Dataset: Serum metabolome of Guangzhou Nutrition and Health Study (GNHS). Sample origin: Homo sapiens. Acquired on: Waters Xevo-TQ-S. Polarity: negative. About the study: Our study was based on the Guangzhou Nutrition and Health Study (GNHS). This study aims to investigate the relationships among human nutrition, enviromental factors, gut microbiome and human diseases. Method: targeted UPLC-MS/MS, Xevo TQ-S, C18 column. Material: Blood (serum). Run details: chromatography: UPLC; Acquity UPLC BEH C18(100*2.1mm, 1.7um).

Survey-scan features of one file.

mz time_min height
476.100 3.03 1.6e4
638.100 3.09 3.6e3
227.000 3.11 4.5e3
263.000 3.12 1.6e5
259.000 3.14 4.4e5
224.000 3.15 7.6e2
251.000 3.17 2.1e6
179.900 3.18 5.2e6
476.100 3.18 4.7e3
193.900 3.23 3.7e3
269.000 3.24 1.4e2
263.000 3.26 1.6e7
476.100 3.27 2.8e4
367.096 3.28 1.2e6
321.096 3.29 3.4e5
227.000 3.29 5.9e3
224.000 3.33 3.9e7
227.000 3.34 4.5e3
313.900 3.36 3.6e6
251.000 3.37 4.5e3
265.000 3.41 1.9e5
251.000 3.44 1.7e4
227.000 3.44 8.7e3
196.900 3.45 1.0e6
193.900 3.45 7.2e5
317.900 3.45 1.1e3
227.000 3.52 6.8e3
